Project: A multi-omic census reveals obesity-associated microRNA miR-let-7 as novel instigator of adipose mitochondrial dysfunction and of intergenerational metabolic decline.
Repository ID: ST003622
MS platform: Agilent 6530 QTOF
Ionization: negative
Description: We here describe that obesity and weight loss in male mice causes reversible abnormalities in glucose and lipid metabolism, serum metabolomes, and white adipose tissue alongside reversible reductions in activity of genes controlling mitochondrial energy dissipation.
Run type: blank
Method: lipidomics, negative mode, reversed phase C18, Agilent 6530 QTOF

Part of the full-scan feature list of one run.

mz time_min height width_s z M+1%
538.030 13.90 1.3e3 9 - -
594.984 13.90 1.2e3 13 - -
851.005 13.90 1.2e3 16 - -
200.976 13.90 1.1e3 32 - -
394.984 13.90 9.1e2 10 - -
352.217 13.91 1.5e3 8 - -
841.001 13.91 9.8e2 31 - -
909.025 13.91 9.2e2 7 - -
527.996 13.91 1.4e3 78 - -
274.968 13.91 9.6e2 4 - -
788.984 13.91 9.4e2 23 - -
456.028 13.91 9.4e2 6 - -
128.037 13.91 9.3e2 15 - -
374.031 13.92 1.1e3 4 - -
212.100 13.92 1.1e3 4 - -
1111.018 13.92 1.0e3 5 - -
985.008 13.92 9.8e2 8 - -
715.326 13.92 9.6e2 4 - -
1015.013 13.92 9.2e2 4 - -
301.012 13.93 1.6e3 6 - -
446.205 13.93 1.4e3 41 - -
939.007 13.93 1.3e3 28 - -
286.188 13.93 1.3e3 29 - -
748.967 13.93 9.1e2 3 - -
609.999 13.94 1.4e3 39 - -
146.972 13.94 1.3e3 7 - -
977.016 13.94 1.2e3 36 - -
547.019 13.94 1.2e3 8 - -
212.106 13.94 1.2e3 5 - -
138.025 13.94 1.2e3 8 - -
421.156 13.94 1.0e3 7 - -
1003.035 13.95 1.5e3 3 - -
448.036 13.95 1.1e3 9 - -
777.014 13.96 1.6e3 144 - -
383.018 13.96 9.9e2 8 - -
325.188 13.96 1.3e3 15 - -
467.015 13.96 1.0e3 6 - -
1176.988 13.96 9.9e2 8 1 77
958.976 13.97 1.5e3 7 - -
289.027 13.97 1.5e3 4 - -
239.005 13.97 1.4e3 3 - -
169.061 13.97 1.0e3 4 - -
1021.009 13.97 9.9e2 18 - -
1014.997 13.97 9.4e2 3 - -
624.972 13.97 9.3e2 3 - -
994.985 13.97 9.3e2 6 - -
745.035 13.98 1.6e3 9 - -
198.043 13.98 1.2e3 4 - -
1183.005 13.98 1.2e3 24 - -
309.184 13.98 1.1e3 4 - -
483.133 13.98 1.0e3 9 - -
306.220 13.98 9.5e2 6 - -
322.994 13.98 9.5e2 4 - -
468.307 13.99 9.3e2 6 - -
94.986 13.99 9.1e2 8 - -
423.126 14.00 1.3e3 5 - -
457.000 14.00 1.1e3 2 - -
1648.988 14.00 1.1e3 14 - -
620.030 14.00 1.4e3 27 - -
966.002 14.00 9.3e2 8 1 77
374.040 14.00 9.2e2 4 - -
325.183 14.01 1.3e3 4 - -
1126.053 14.01 1.0e3 9 - -
1044.046 14.02 1.3e3 43 - -
195.091 14.02 1.2e3 6 - -
456.036 14.02 1.0e3 4 - -
216.941 14.02 9.5e2 4 - -
319.236 14.03 1.7e3 5 - -
1031.009 14.03 1.2e3 59 - -
1059.017 14.03 1.2e3 40 - -
202.036 14.03 1.1e3 7 - -
825.014 14.03 9.3e2 11 - -
1079.016 14.04 1.4e3 21 - -
370.013 14.04 1.3e3 2 - -
401.130 14.04 1.1e3 18 - -
821.011 14.04 1.0e3 9 - -
117.059 14.04 9.2e2 4 - -
827.022 14.05 1.1e3 8 - -
394.980 14.05 1.1e3 5 - -
200.976 14.05 9.7e2 8 - -
423.121 14.05 1.4e3 6 - -
538.025 14.05 1.2e3 4 - -
467.008 14.05 1.0e3 5 - -
189.088 14.05 1.0e3 6 - -
1289.041 14.05 9.8e2 8 - -
297.246 14.05 9.8e2 13 - -
909.020 14.05 9.2e2 6 - -
286.188 14.06 1.3e3 4 - -
363.142 14.06 1.2e3 11 - -
212.102 14.06 1.2e3 8 - -
367.035 14.06 1.0e3 8 - -
1038.025 14.06 1.0e3 24 - -
1113.022 14.06 9.6e2 6 - -
456.029 14.07 1.2e3 4 - -
706.977 14.07 1.1e3 13 - -
676.990 14.08 1.1e3 3 - -
498.023 14.08 1.1e3 11 - -
289.018 14.09 1.3e3 7 - -
1201.022 14.09 1.2e3 28 - -
157.087 14.09 9.4e2 8 - -
171.101 14.10 1.2e3 6 - -
174.006 14.10 1.0e3 39 - -
339.202 14.10 9.7e2 4 - -
499.168 14.10 9.5e2 12 - -
857.008 14.11 1.5e3 35 - -
367.037 14.11 1.4e3 3 - -
1080.986 14.11 1.3e3 25 - -
1045.026 14.11 1.1e3 15 - -
221.006 14.11 1.1e3 3 - -
656.891 14.12 1.4e3 5 - -
170.011 14.13 1.1e3 16 - -
457.005 14.14 1.5e3 11 - -
142.121 14.14 1.4e3 3 - -
758.997 14.14 9.6e2 22 - -
1113.004 14.14 9.3e2 8 - -
985.012 14.14 9.3e2 7 - -
650.017 14.15 1.0e3 55 - -
1194.999 14.15 1.0e3 11 - -
909.019 14.15 1.0e3 8 - -
840.993 14.15 9.5e2 6 - -
449.020 14.15 1.5e3 8 - -
353.212 14.15 1.3e3 5 - -
594.981 14.15 1.0e3 6 - -
183.077 14.15 9.3e2 4 - -
435.165 14.16 1.1e3 4 - -
808.983 14.16 9.9e2 9 - -
157.090 14.16 9.4e2 4 - -
274.967 14.16 9.3e2 3 - -
744.030 14.16 9.1e2 18 - -
449.027 14.17 1.5e3 5 - -
169.066 14.17 1.4e3 19 - -
217.126 14.17 1.3e3 2 - -
468.308 14.17 1.1e3 15 - -
882.025 14.17 1.1e3 26 - -
726.979 14.17 9.6e2 7 - -
334.016 14.17 9.6e2 9 - -
676.996 14.17 9.2e2 7 - -
584.952 14.17 9.1e2 5 - -
958.990 14.18 1.1e3 18 - -
226.986 14.18 1.1e3 13 - -
169.026 14.18 9.2e2 2 - -
239.003 14.19 1.4e3 17 - -
198.050 14.19 1.2e3 5 - -
182.992 14.19 1.2e3 13 - -
465.023 14.19 1.1e3 7 - -
483.132 14.19 1.0e3 4 - -
373.205 14.20 1.3e3 67 - -
610.003 14.20 1.3e3 5 - -
171.138 14.20 1.1e3 9 - -
456.039 14.20 1.0e3 3 - -
1141.016 14.20 9.8e2 13 - -
542.971 14.20 9.2e2 6 - -
711.028 14.20 1.2e3 14 - -
363.251 14.20 1.1e3 28 - -
706.985 14.20 1.0e3 15 - -
784.034 14.20 1.0e3 35 - -
374.034 14.20 9.4e2 8 - -
792.869 14.21 1.6e3 7 - -
520.912 14.21 1.5e3 5 - -
656.887 14.21 1.5e3 9 - -
467.014 14.21 9.9e2 9 - -
1096.999 14.21 9.4e2 8 - -
627.219 14.21 9.3e2 5 - -
370.012 14.22 1.4e3 10 - -
155.082 14.22 1.0e3 15 - -
989.009 14.22 9.7e2 7 - -
1225.001 14.22 9.1e2 6 - -
857.014 14.23 1.3e3 4 - -
99.013 14.23 1.1e3 2 - -
666.961 14.23 1.1e3 20 - -
385.005 14.23 1.0e3 5 - -
487.308 14.24 1.7e3 37 - -
977.022 14.24 1.4e3 19 - -
309.180 14.24 1.4e3 17 - -
385.177 14.24 1.1e3 23 - -
947.035 14.24 1.7e3 5 - -
404.998 14.24 1.2e3 20 - -
465.018 14.24 1.2e3 10 - -
1021.013 14.24 1.0e3 4 - -
261.139 14.24 1.0e3 15 - -
198.047 14.25 1.4e3 4 - -
306.223 14.25 9.4e2 5 - -
748.965 14.25 9.3e2 15 - -
367.026 14.26 1.1e3 6 - -
448.025 14.26 1.0e3 4 - -
189.092 14.26 1.0e3 4 - -
1121.008 14.26 9.6e2 10 - -
857.006 14.27 1.5e3 10 - -
732.999 14.27 1.5e3 65 - -
363.137 14.27 1.3e3 5 - -
203.103 14.27 1.3e3 3 - -
400.150 14.27 1.1e3 13 - -
1039.016 14.27 1.1e3 5 - -
457.007 14.28 1.3e3 12 - -
181.075 14.28 1.2e3 7 - -
322.989 14.28 9.9e2 9 - -
289.024 14.29 1.3e3 5 - -
221.009 14.29 1.2e3 3 - -
157.126 14.29 1.0e3 6 - -
285.036 14.29 9.9e2 3 - -
233.156 14.29 9.6e2 8 - -
644.980 14.29 9.3e2 5 - -
531.014 14.29 1.4e3 4 - -
151.002 14.29 1.3e3 5 - -
457.000 14.29 1.2e3 11 - -
1265.008 14.29 1.1e3 54 - -
546.137 14.29 9.8e2 4 - -
212.100 14.29 9.7e2 5 - -
382.140 14.30 1.2e3 4 - -
933.003 14.30 1.1e3 24 - -
758.032 14.30 1.0e3 27 - -
334.021 14.30 9.8e2 3 - -
486.011 14.31 1.0e3 6 - -
704.007 14.31 9.6e2 7 - -
171.100 14.31 9.4e2 3 - -
423.121 14.32 1.5e3 7 - -
531.022 14.33 1.3e3 5 - -
202.034 14.33 9.5e2 2 - -
702.030 14.34 1.5e3 64 - -
1176.987 14.34 1.1e3 26 - -
322.994 14.34 1.1e3 9 - -
99.011 14.34 1.1e3 11 - -
1102.012 14.34 9.6e2 7 - -
383.018 14.34 9.5e2 4 - -
594.990 14.34 1.2e3 8 - -
435.168 14.34 1.0e3 3 - -
909.024 14.34 1.0e3 10 - -
483.023 14.34 9.9e2 10 - -
171.103 14.35 1.2e3 4 - -
270.097 14.35 1.2e3 5 - -
94.989 14.35 9.6e2 4 - -
404.991 14.36 1.3e3 6 - -
650.016 14.36 1.1e3 14 - -
631.012 14.36 1.0e3 12 - -
174.006 14.36 9.6e2 3 - -
142.120 14.37 1.5e3 6 - -
568.995 14.37 1.5e3 27 - -
241.102 14.37 1.3e3 5 - -
907.015 14.37 1.1e3 4 - -
1105.009 14.37 1.0e3 13 - -
743.015 14.37 9.9e2 28 - -
170.013 14.37 9.5e2 5 - -
584.950 14.38 1.1e3 7 - -
297.248 14.38 1.0e3 6 - -
361.126 14.38 1.0e3 6 - -
1208.054 14.38 9.2e2 6 - -
151.005 14.39 1.5e3 4 - -
359.191 14.39 1.0e3 13 - -
200.976 14.39 1.0e3 14 - -
1185.003 14.39 9.6e2 48 - -
189.091 14.39 9.8e2 4 - -
445.996 14.40 1.2e3 3 - -
171.141 14.40 1.0e3 20 - -
1020.005 14.40 9.3e2 4 - -
568.017 14.41 1.1e3 18 - -
1015.002 14.43 1.1e3 26 - -
